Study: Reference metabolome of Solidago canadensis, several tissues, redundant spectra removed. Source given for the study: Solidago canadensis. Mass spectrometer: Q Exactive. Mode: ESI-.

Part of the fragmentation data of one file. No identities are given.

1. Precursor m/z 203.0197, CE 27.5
57.0333 4
58.0287 2
59.0127 13
60.9918 2
67.0177 1
69.0334 61
70.0367 2
71.0127 45
72.9920 9
74.0235 2
75.0076 5
78.9584 1
79.0179 7
83.0128 2
85.0285 11
87.0077 13
88.0392 2
95.0128 6
97.0285 86
98.0318 4
99.0078 3
101.0237 1
105.0184 2
111.0080 3
113.0233 3
115.0030 10
117.0185 2
123.0080 2
129.0186 5
132.0650 2
141.0188 19
141.0555 1
158.0810 2
159.0296 2
161.0810 1
203.0196 100

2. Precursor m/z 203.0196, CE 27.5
55.0176 1
57.0334 4
59.0127 2
60.9920 3
67.0178 2
69.0334 80
70.0368 3
71.0127 62
72.0160 2
72.9920 9
75.0076 5
78.9581 1
79.0179 9
83.0128 3
85.0285 10
87.0077 14
95.0129 12
97.0285 98
98.0319 4
99.0079 2
111.0079 4
113.0236 3
115.0029 10
115.0391 1
123.0081 6
129.0187 5
141.0187 23
142.0219 1
159.0297 2
185.0086 1
203.0195 100

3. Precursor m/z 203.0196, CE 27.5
57.0334 2
58.0285 1
59.0126 6
60.9919 2
69.0335 56
70.0367 2
71.0127 33
72.0160 1
72.9920 7
75.0076 4
79.0178 2
83.0128 2
85.0284 8
87.0077 11
95.0128 7
97.0286 78
98.0319 2
99.0080 3
101.0238 1
111.0077 3
113.0238 3
115.0029 8
115.0395 1
123.0081 3
129.0187 3
141.0187 22
142.0219 1
158.0816 2
159.0291 2
185.0097 1
203.0196 100

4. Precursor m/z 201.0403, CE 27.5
51.0228 9
55.0176 3
58.0046 1
59.0125 7
65.0385 31
67.0178 6
69.0334 41
70.0369 2
71.0129 2
77.0385 68
78.0420 3
80.0256 3
81.0335 35
83.0128 9
83.0491 4
85.0284 2
93.0335 36
94.0373 2
95.0128 4
95.0492 12
97.0285 42
109.0286 78
110.0321 3
111.0078 22
111.0442 5
121.0287 34
141.0189 18
142.0221 2
157.9961 1
201.0403 100

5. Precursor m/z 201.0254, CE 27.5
59.0127 100
60.0160 2
157.0353 3
159.0145 4
201.0255 10

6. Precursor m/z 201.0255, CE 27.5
59.0127 100
60.0160 1
99.9251 1
141.9364 1
157.0352 3
159.0144 5
164.8357 5
166.8323 1
201.0253 14

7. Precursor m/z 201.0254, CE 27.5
59.0127 100
60.0160 2
99.9249 3
141.9360 3
157.0355 2
159.0146 4
164.8358 9
166.8330 2
201.0259 12

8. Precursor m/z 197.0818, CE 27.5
59.0127 38
61.9871 1
65.0134 3
71.0127 1
83.0126 1
106.0407 1
107.0856 1
121.0283 1
123.0081 3
130.9922 1
135.0807 7
153.0190 1
153.0562 1
153.0915 100
153.1272 7
154.0951 9
157.0512 2
166.9980 3
170.0357 1
171.0672 2
171.1388 2
182.0220 5
197.0823 1

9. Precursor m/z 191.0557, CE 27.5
57.0333 1
59.0126 3
67.0177 1
69.0334 1
71.0127 2
73.0284 1
81.0335 1
83.0489 1
85.0284 22
87.0078 4
93.0336 7
99.0442 1
109.0287 2
111.0443 2
127.0393 4
155.0346 1
171.0288 1
173.0451 2
191.0558 100

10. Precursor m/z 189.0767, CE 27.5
57.0334 10
59.0126 17
85.0648 100
86.0682 3
120.0447 2
127.0757 34
128.0789 2
129.0550 15
163.0393 1
189.0766 11

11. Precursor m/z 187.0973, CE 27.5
57.0334 3
59.0127 20
65.0134 2
65.9974 1
91.0293 1
97.0649 10
99.0806 5
118.0404 1
119.0244 1
123.0809 5
125.0965 100
126.0997 9
127.0758 4
133.0402 1
143.1073 2
145.0512 1
145.0865 25
146.0898 2
160.0511 5
161.0464 1
169.0862 3
187.0973 54

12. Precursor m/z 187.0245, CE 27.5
58.0287 2
59.0127 3
67.0178 2
70.9529 4
71.0491 1
72.0442 1
74.0238 1
81.0336 5
83.0128 2
88.0392 2
98.0237 12
99.0442 44
100.0760 2
102.0552 8
114.0553 12
115.0393 9
116.0344 2
116.0711 3
124.0395 2
125.0237 100
125.0960 1
126.0270 5
126.0551 3
128.0345 6
142.0503 15
143.0342 12
144.0659 9
170.0462 2
187.0243 20

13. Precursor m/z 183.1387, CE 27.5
59.0126 1
183.1387 100

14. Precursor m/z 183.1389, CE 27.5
59.0126 1
112.9848 1
139.0760 1
139.1122 1
156.0561 1
157.0515 1
168.0059 1
183.1387 100

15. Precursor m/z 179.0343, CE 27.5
59.0126 9
63.0228 1
71.0127 9
73.0284 2
78.9579 5
83.0128 1
85.0284 3
87.0077 16
89.0233 4
96.9686 4
97.0286 1
99.0078 4
101.0235 2
107.0129 1
107.0494 2
113.0235 1
117.0184 3
121.0286 2
125.0234 2
134.0367 8
135.0444 100
136.0478 6
141.0186 1
151.0029 1
161.0450 11
164.0108 1
179.0346 18

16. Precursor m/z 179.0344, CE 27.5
59.0126 6
71.0127 7
73.0283 1
83.0128 1
85.0284 2
87.0077 12
89.0235 3
99.0078 2
101.0234 2
107.0494 4
113.0238 1
117.0186 2
117.0333 1
125.0236 2
134.0367 9
135.0445 100
136.0478 7
141.0186 1
151.0034 1
161.0450 7
179.0347 20

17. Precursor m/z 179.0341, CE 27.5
57.0333 1
59.0127 16
71.0127 16
72.9920 1
73.0284 1
83.0128 1
85.0284 4
87.0077 16
89.0234 8
97.0284 1
99.0078 4
101.0237 4
107.0134 1
107.0493 2
109.0397 1
113.0236 2
117.0187 4
125.0235 2
134.0369 10
135.0445 100
136.0478 8
141.0188 1
151.0030 2
159.0300 1
161.0452 12
164.0115 1
179.0347 18

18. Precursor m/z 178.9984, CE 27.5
57.0334 2
59.0126 42
63.0229 49
64.0259 2
65.0021 19
68.0127 2
69.0334 3
71.0127 39
71.0648 2
71.0685 4
72.9920 3
73.0283 6
83.0128 25
85.0285 13
87.0077 53
89.0234 16
97.0283 4
99.0078 11
101.0234 7
107.0130 57
107.0494 7
113.0234 3
117.0185 6
125.0232 4
134.0351 2
135.0444 43
136.0493 2
141.0189 5
151.0030 100
152.0064 7
159.0296 3
161.0451 27
164.0108 2
169.0139 48
170.0176 2
178.9982 85

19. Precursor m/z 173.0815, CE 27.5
57.0334 8
59.0126 4
60.9919 4
65.0134 3
65.9973 2
67.0178 26
68.0210 1
69.0334 6
71.0127 8
72.9921 3
73.0284 5
81.0335 4
83.0491 17
85.0284 2
93.0336 99
94.0369 7
99.0079 4
99.0443 2
109.0289 1
109.0650 4
111.0081 2
111.0444 17
111.0807 100
112.0840 7
119.0242 3
129.0187 1
129.0915 7
130.0401 1
131.0363 1
131.0707 1
137.0239 3
143.0348 1
145.0506 1
146.0354 5
155.0346 2
173.0816 48

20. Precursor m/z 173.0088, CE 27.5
59.0126 2
67.0178 3
71.0127 8
72.9919 1
73.0283 2
83.0126 1
85.0284 100
86.0319 4
93.0336 11
99.0078 3
111.0079 18
111.0441 4
112.0113 1
112.9871 4
124.9871 1
129.0186 19
131.0819 1
137.0236 1
142.9981 5
155.0340 2
173.0091 2

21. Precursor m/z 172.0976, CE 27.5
58.0287 2
59.0127 3
60.9920 1
67.0178 7
69.0335 1
71.0128 2
73.0284 1
83.0492 1
93.0336 26
99.0078 1
111.0444 4
128.1074 2
130.0867 100
131.0709 2
131.0902 5
172.0975 15

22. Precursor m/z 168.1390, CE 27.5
58.0286 100
59.0321 2
69.0335 1
97.0286 1
125.0237 16
125.0963 1
153.0149 1
168.1385 9

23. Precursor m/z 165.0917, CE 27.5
59.0126 2
66.0337 1
71.0126 2
72.9919 1
73.0284 1
77.0385 2
82.0399 1
85.0284 1
89.0234 1
92.9971 1
93.0335 3
97.0286 1
101.0232 1
109.0285 1
119.0496 1
121.0287 34
121.0650 1
121.1012 1
122.0238 1
122.0323 2
122.0604 1
123.0077 1
123.0445 1
135.0446 1
137.0236 4
147.0447 2
149.0086 1
150.0316 3
151.0029 1
165.0916 100

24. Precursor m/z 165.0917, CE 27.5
59.0126 3
71.0126 4
72.9918 1
77.0386 3
85.0285 1
89.0235 2
92.9970 1
93.0337 9
93.9928 1
95.0126 1
101.0233 2
107.0494 1
108.0209 1
108.0447 1
109.0287 3
119.0493 3
121.0287 100
121.0652 2
121.1016 9
122.0239 1
122.0314 6
122.0599 1
123.0082 1
123.0444 2
124.0397 1
135.0446 1
136.0160 1
137.0237 10
137.0597 1
138.0554 1
147.0448 3
149.0088 3
150.0318 7
151.0028 4
165.0916 7

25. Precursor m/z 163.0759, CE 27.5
71.0128 1
91.0542 1
119.0495 5
121.0285 1
121.0513 2
135.0445 2
147.0447 3
148.0525 100
149.0559 8
163.0759 5

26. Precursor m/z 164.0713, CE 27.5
59.0127 1
71.0127 1
72.0080 39
89.0238 1
91.0544 1
93.0338 3
101.0238 1
119.0495 2
120.0447 2
120.0530 3
121.0287 12
122.0362 1
136.0398 1
137.0237 3
137.0344 1
147.0446 100
148.0480 9
149.0098 1
150.0312 3
164.0712 53

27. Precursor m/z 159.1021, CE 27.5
59.0125 2
65.0133 1
71.0127 2
73.0284 3
85.0283 1
89.0133 1
91.0293 2
97.0647 1
99.0077 1
101.0237 1
106.0402 2
111.0806 2
113.0964 100
114.0998 7
116.0247 1
116.9279 1
129.0186 2
132.0558 3
133.0402 1
133.0508 1
141.0915 2
157.0865 1
159.1022 67

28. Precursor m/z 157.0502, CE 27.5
57.0333 2
59.0126 4
65.0134 6
68.9971 3
69.0334 2
71.0127 4
73.0284 1
85.0284 4
87.0078 3
89.0135 3
91.0291 1
95.0128 1
95.0492 2
96.9919 1
99.0079 5
111.0079 2
111.0807 2
113.0600 100
113.0966 2
114.0632 5
115.0028 4
116.0247 1
118.0402 1
127.0030 12
130.0402 10
130.0657 2
131.0355 5
131.0440 1
139.0033 4
157.0508 26

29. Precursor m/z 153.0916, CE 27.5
58.0285 2
59.0126 25
60.9918 2
65.0134 3
65.9973 3
66.0336 2
67.0286 2
68.0130 2
69.0334 2
81.0334 6
82.0287 5
82.0400 2
83.0128 3
83.0240 3
85.0396 2
95.0242 2
108.0208 7
109.0286 100
109.0650 3
110.0000 10
110.0240 2
110.0322 6
111.0193 2
111.0559 2
112.0508 2
123.0082 2
123.0446 6
124.0397 2
125.0237 8
127.0507 2
135.0808 3
137.9951 12
138.0207 2
139.0029 2
151.1121 5
153.0914 15

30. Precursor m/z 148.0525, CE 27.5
64.0181 1
65.0134 4
65.9975 2
89.0234 2
93.0338 3
103.0538 1
105.0338 4
106.0401 5
119.0491 3
121.0286 23
137.0543 1
148.0524 100

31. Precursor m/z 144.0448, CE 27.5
99.0806 1
116.0499 1
117.0337 1
118.0403 1
126.0343 1
144.0449 100

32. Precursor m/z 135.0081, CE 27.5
59.0126 3
63.0228 1
65.0021 6
71.0127 5
73.0284 3
75.0077 1
81.0334 1
85.0285 10
91.0179 100
92.0213 6
93.0336 1
99.9250 4
101.0236 1
107.0130 1
107.0493 4
135.0081 14

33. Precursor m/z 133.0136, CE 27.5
71.0127 100
72.9919 23
89.0233 8
115.0028 80
133.0133 14

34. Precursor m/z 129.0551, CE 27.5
55.0176 34
57.0333 53
58.0285 32
59.0126 46
65.0133 42
67.0178 31
68.9970 37
71.0127 57
72.9920 35
73.0283 38
83.0492 36
85.0283 62
85.0649 26
87.0078 26
88.0391 20
99.0077 27
101.0235 40
111.0080 28
111.0444 23
129.0551 100

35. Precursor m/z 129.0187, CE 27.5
55.0177 5
57.0334 17
59.0127 3
65.0134 1
67.0178 30
67.8866 1
68.0210 1
68.9971 4
71.0127 5
72.9920 6
73.0283 2
83.0126 3
83.0491 3
85.0285 100
86.0319 4
87.0076 2
88.0393 13
99.0077 1
101.0237 2
101.1171 1
108.0188 1
111.0081 1
129.0186 13

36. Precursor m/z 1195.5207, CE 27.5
97.0285 1
123.0809 1
127.0757 3
191.0711 21
205.0869 16
206.0930 1
221.0821 2
313.1817 3
331.1922 100
332.1956 6
349.2027 24
350.2063 1
363.2189 1
373.2027 5
391.2137 3

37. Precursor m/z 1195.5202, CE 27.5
97.0285 2
101.0235 2
123.0808 1
127.0757 5
147.0809 2
161.0967 2
163.1123 2
191.0710 16
201.0916 1
203.1075 1
205.0868 12
221.0830 1
269.1919 1
313.1816 3
331.1921 100
332.1954 6
349.2025 41
350.2057 2
363.2181 1
373.2025 9
391.2133 5

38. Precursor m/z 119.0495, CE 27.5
50.0023 2
59.0126 1
65.0133 6
65.9974 4
67.0290 1
68.0130 2
71.0127 1
77.0134 2
78.9609 1
91.0293 3
91.0546 1
92.0131 3
92.0244 1
92.0327 1
93.0086 2
93.0336 2
104.0247 1
119.0495 100

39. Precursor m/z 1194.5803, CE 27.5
89.0386 1
93.0336 5
95.0493 2
105.0337 11
111.0442 3
123.0444 1
133.0288 80
134.0312 2
135.0444 4
140.0111 2
152.9953 2
155.0345 3
161.0240 2
171.0059 1
173.0451 13
177.0189 41
178.0223 1
179.0346 3
191.0556 1
196.0375 1
214.0483 3
279.2334 100
280.2368 5
309.2239 1
335.0787 3
337.2177 4
351.0721 2
381.2077 29
382.2115 2
476.2791 65
477.2820 4
555.2606 98
556.2641 9
717.2925 6

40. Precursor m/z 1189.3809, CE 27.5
85.0285 2
97.0285 5
109.0287 2
113.0235 2
117.0339 2
123.0808 28
127.0758 4
145.0290 5
151.0032 2
161.0967 2
189.0920 15
191.0711 19
205.0869 18
219.1393 3
221.0823 2
227.0351 14
229.0508 4
245.1187 4
255.0304 28
256.0366 4
257.0463 3
263.1295 5
283.0257 2
284.0334 31
285.0410 34
286.0443 2
303.1972 4
329.1766 100
330.1800 8
347.1873 71
348.1906 5
361.2031 2
371.1874 10
389.1980 6
593.1317 76
594.1351 10
